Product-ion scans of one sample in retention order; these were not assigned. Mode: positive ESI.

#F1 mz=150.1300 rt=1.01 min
# m/z	relative abundance
91.0586	13
93.0730	13
106.0674	16
120.0773	28
121.0794	11
124.0738	16
131.0638	17
134.0933	24
134.9425	12
135.1039	100
136.1049	16
150.1294	30

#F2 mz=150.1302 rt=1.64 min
# m/z	relative abundance
94.0642	10
98.9752	7
106.0692	8
110.0368	9
117.0553	6
120.0803	22
120.0957	10
131.0680	10
133.0899	11
134.0949	48
134.9399	8
135.1016	100
136.1084	21
136.1787	4

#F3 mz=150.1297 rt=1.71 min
# m/z	relative abundance
92.0275	9
107.0697	19
116.9348	15
119.0707	11
120.0817	14
121.0901	12
132.0770	6
134.0790	15
134.0976	49
135.1028	100
135.1434	11
136.1064	19
137.1055	15
148.1095	19

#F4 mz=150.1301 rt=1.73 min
# m/z	relative abundance
77.9759	14
91.0545	9
116.9305	13
120.0804	11
122.0182	8
123.0095	8
124.0136	4
133.0830	8
134.0961	7
135.1044	100
136.1084	12
137.1428	7
150.1279	20

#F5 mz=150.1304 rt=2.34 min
# m/z	relative abundance
95.0725	14
120.0732	34
132.0610	7
134.0934	70
135.1024	100
136.1125	30
138.0836	12
139.0606	13

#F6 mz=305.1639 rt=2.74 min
# m/z	relative abundance
101.0732	59
101.9514	69
110.0652	86
115.0893	100
119.0447	68
130.9930	56
134.9378	76
136.0915	54
163.9655	60
164.0496	64
189.0444	77
195.0261	85
197.9469	92
205.0318	57
207.0000	61
210.1299	57
235.9480	71
261.9168	79
262.1294	64
264.0695	80
283.1002	61
295.1058	65

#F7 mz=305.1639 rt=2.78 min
# m/z	relative abundance
144.0186	66
148.0856	100
154.9964	65
160.0040	86
166.9118	62
175.1120	65
181.0609	83
184.9323	95
190.0445	88
192.8809	69
199.0967	66
199.8669	55
204.0868	80
211.0947	85
215.1593	55
217.0816	69
220.0799	88
243.1278	91
249.0063	75
262.1552	68
262.9292	80
302.1804	66

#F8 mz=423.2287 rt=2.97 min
# m/z	relative abundance
126.0544	53
131.1205	100
135.0510	61
141.0485	70
154.1006	58
165.0579	54
188.0604	54
250.0404	53
263.1071	63
267.1442	52
270.9014	79
283.1168	82
295.1945	56
297.1639	67
304.9229	54
318.0662	77
319.0465	64
337.1890	79
340.8388	64
342.9916	88
343.9875	63
348.0821	57

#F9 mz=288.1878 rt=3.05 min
# m/z	relative abundance
101.0653	5
102.9688	6
130.0647	100
131.0677	20
140.0824	7
141.0605	5
155.0932	5
158.0619	8
159.0634	7
159.0916	13
160.0913	5
167.0226	5
170.0623	5
170.0947	5
175.9058	5
183.0402	5
187.0821	11
228.1478	7
229.1337	13
230.1383	14
252.9635	6
253.0426	5

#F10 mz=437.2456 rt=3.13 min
# m/z	relative abundance
106.0860	45
136.0742	100
137.0641	44
154.0517	71
157.0950	55
174.0887	47
186.0875	53
195.8780	48
196.9156	44
205.1150	50
215.1190	56
217.1170	49
217.9215	47
227.0974	52
265.1061	53
271.0956	77
271.1840	57
321.2268	60
344.6866	47
379.1307	50
392.1527	48
417.9201	50

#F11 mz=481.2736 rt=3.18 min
# m/z	relative abundance
110.0705	73
145.0116	85
155.1106	78
163.0699	71
167.1513	73
183.1345	75
206.9631	77
219.1187	70
224.0185	81
227.1812	86
231.1732	70
295.1473	66
295.1952	88
338.1809	82
339.9546	68
344.0326	77
363.9476	74
366.9075	100
368.6555	75
422.8695	79
438.2477	73
440.7135	68

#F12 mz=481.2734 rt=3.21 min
# m/z	relative abundance
134.9980	52
136.0757	52
140.0719	87
173.1268	86
178.1193	58
187.0713	90
194.0603	65
229.1470	62
241.0749	70
245.1088	92
299.1266	55
312.9584	77
315.8769	96
317.1941	75
356.8594	52
358.0898	100
363.2263	55
374.9333	75
401.1615	54
406.0233	68
412.1378	69
475.2267	55

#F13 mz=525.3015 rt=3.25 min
# m/z	relative abundance
166.1008	74
171.0672	88
174.0869	81
183.1106	71
195.1185	92
215.1425	78
227.0826	81
238.1519	67
240.9550	65
325.1197	82
331.2090	79
348.1503	68
350.9149	71
353.0432	89
360.9359	100
365.4190	67
413.0443	71
413.3719	81
435.6773	88
458.0320	88
496.7956	69
519.9396	76

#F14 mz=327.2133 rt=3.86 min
# m/z	relative abundance
120.0547	24
131.0047	23
135.0939	57
142.9794	21
151.0479	23
152.1482	28
157.0601	20
159.0718	25
161.0710	20
164.0946	26
182.1072	20
196.9127	20
206.0680	20
228.0919	23
243.1035	20
252.9416	23
255.1107	100
256.1126	36
257.1223	35
276.0860	35
278.9305	20
293.1371	20

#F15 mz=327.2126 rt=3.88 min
# m/z	relative abundance
96.0514	36
148.1294	46
151.0797	32
155.0016	38
161.0760	33
163.0827	40
169.0608	35
195.1210	33
210.0928	45
220.9728	32
226.9023	37
227.0852	33
229.0900	31
242.9017	34
253.0998	37
255.1068	100
255.1398	40
256.1176	73
257.1243	42
259.1257	41
266.0140	31
323.0734	31

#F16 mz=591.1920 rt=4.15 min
# m/z	relative abundance
123.0827	87
185.1573	72
195.1460	69
213.1646	66
231.0552	84
255.1048	72
304.0416	78
314.0299	66
323.1449	88
325.1623	66
333.2036	71
371.1397	69
372.8748	69
393.4185	88
427.1571	71
427.3916	100
429.8680	74
444.0371	82
506.6910	79
518.5737	97
528.7891	72
546.3182	69

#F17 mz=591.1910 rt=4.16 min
# m/z	relative abundance
111.0496	100
156.0735	64
179.1059	95
193.1213	87
195.1345	67
207.0285	58
209.1357	68
223.9108	80
239.0856	67
258.1554	66
271.1734	71
300.1080	80
335.1457	71
346.0726	71
386.0431	63
421.1188	67
437.0269	78
475.2261	59
487.1266	59
517.0555	80
574.1691	62
579.8197	67

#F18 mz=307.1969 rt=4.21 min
# m/z	relative abundance
93.0730	18
101.9534	20
107.0781	17
109.0640	17
109.1004	100
110.0662	21
142.0478	18
147.0798	19
160.0090	17
165.0938	15
167.1407	19
182.1122	15
192.1767	21
196.0587	24
201.1886	26
207.1317	16
234.1721	17
258.9267	16
264.1763	25
285.2441	20
298.2390	21
305.1541	15

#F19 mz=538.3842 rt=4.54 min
# m/z	relative abundance
153.0945	97
160.1149	70
169.0865	76
238.8920	100
249.1415	81
276.1417	96
304.2356	75
309.0100	91
310.0359	72
310.2427	84
321.2048	78
323.2126	70
365.2278	79
376.1404	87
396.8521	79
404.4888	96
436.1458	81
456.0141	73
460.3039	81
499.3705	70
519.2351	78
529.2463	70

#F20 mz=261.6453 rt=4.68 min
# m/z	relative abundance
107.0840	100
133.1043	75
136.9168	68
144.0781	68
159.1239	71
173.1133	81
178.9114	96
183.1098	84
187.0900	90
193.0493	75
197.0126	80
197.0517	87
198.0924	88
199.1161	90
199.1554	77
206.0959	86
217.1165	68
224.7811	71
226.1229	68
233.1801	71
254.2085	88

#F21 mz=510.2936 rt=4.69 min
# m/z	relative abundance
159.9635	20
196.0751	20
207.1344	17
281.1711	16
319.1175	19
334.8577	18
336.8820	18
361.1726	17
381.1471	22
384.1682	20
392.1789	18
429.2068	16
456.2508	29
457.2414	24
463.7510	20
474.2608	100
475.2539	35
485.2262	20
488.3070	17
504.2763	16
507.2546	17
508.2800	19

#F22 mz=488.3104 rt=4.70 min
# m/z	relative abundance
106.0774	14
175.9661	16
202.1012	10
232.9977	12
238.8854	14
247.0157	11
276.1577	10
337.2529	11
374.9518	12
403.2122	10
409.1364	10
412.2799	29
413.2655	100
414.2678	17
436.3112	11
443.2687	11
467.1773	11
470.2920	84
471.2916	17
472.5093	11
486.2964	11
486.4612	11

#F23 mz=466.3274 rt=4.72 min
# m/z	relative abundance
107.0871	29
145.1040	29
158.0798	37
159.1168	25
189.1595	25
199.1488	31
209.1302	57
211.1447	20
213.1267	18
213.1614	33
225.1648	22
227.1373	34
227.1789	36
243.1723	24
296.2423	28
318.2068	21
319.2380	23
320.2422	25
337.2534	66
338.2595	35
412.2810	100
413.2859	55

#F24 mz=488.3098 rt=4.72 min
# m/z	relative abundance
91.0528	49
133.0925	54
137.0592	100
161.1264	47
193.0497	54
201.1013	62
204.1780	51
234.2211	50
238.1821	50
243.0815	59
247.1946	59
256.1037	57
329.1939	56
351.2609	62
384.1300	48
388.0837	54
429.2036	53
439.9448	49
452.2947	51
469.2154	52
470.2872	88
472.2552	55

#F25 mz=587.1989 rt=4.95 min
# m/z	relative abundance
199.0972	71
214.0695	61
255.2132	55
262.0722	53
267.1256	66
298.1264	53
299.1479	76
408.2570	71
410.5039	72
446.7636	61
470.3982	54
471.9059	57
487.1371	61
487.1854	62
499.1276	55
510.2598	54
514.1614	100
515.1569	62
522.3065	59
568.3819	61
572.2460	53
578.3227	54

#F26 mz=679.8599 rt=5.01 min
# m/z	relative abundance
109.1017	16
158.9611	19
203.0931	13
257.1303	17
288.9300	17
312.8458	17
357.0511	16
361.0637	15
370.1164	15
391.2659	22
403.2610	14
454.8972	16
492.9087	16
498.2772	15
521.2689	15
569.4727	14
611.3000	15
619.8043	41
620.8287	15
661.8358	100
662.8419	30
678.3404	14

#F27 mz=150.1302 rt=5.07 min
# m/z	relative abundance
94.0720	3
105.0580	4
106.0807	3
107.0736	4
110.9720	3
115.0530	4
116.0606	3
118.0641	4
119.0795	3
120.0798	13
121.0727	4
121.0880	7
122.0931	7
133.0877	4
134.0955	53
135.0788	3
135.1033	100
136.0711	4
136.1061	24
137.1079	4
147.1014	4
148.1086	3

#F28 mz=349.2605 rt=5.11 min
# m/z	relative abundance
95.0475	7
100.1113	63
105.0690	7
107.0810	11
110.0684	7
119.0846	10
121.0649	11
121.1010	20
129.0959	8
135.0551	7
145.1011	7
146.1161	100
147.0767	12
147.1204	12
165.1272	9
177.1302	10
215.1398	11
219.1382	10
226.1742	7
287.1803	7
288.2504	6
333.2004	6

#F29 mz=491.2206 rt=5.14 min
# m/z	relative abundance
115.0447	25
196.0960	62
197.1122	24
221.1280	100
221.1680	23
226.0669	26
251.0616	23
264.1352	30
306.1207	36
312.1339	24
334.1288	31
346.1288	29
351.1489	27
363.1474	53
364.1502	35
380.1783	44
381.2037	26
406.1575	24
407.2035	27
446.1800	27
448.1634	45
473.1964	79

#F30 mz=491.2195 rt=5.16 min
# m/z	relative abundance
178.0837	35
196.0961	23
221.1283	100
222.1285	25
260.1391	15
263.1082	19
288.1233	19
295.0790	16
334.1082	18
335.1681	15
351.1431	29
363.1461	47
364.1475	26
380.1752	18
388.1974	15
392.1455	23
408.1656	20
446.1843	16
473.1954	52
474.1820	16
474.2085	20
475.1909	21

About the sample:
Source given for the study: Scleractinia
Mass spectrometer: maXis
Preparation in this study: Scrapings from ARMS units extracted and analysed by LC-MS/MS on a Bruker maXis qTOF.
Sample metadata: material: ARMS unit scrapings; setting: coral reef with pH gradient, Papua New Guinea; method: maXis qTOF LC-MS
Project: Papua New Guinea pH gradient ARMS
Tags: marine, coral, ARMS
Repository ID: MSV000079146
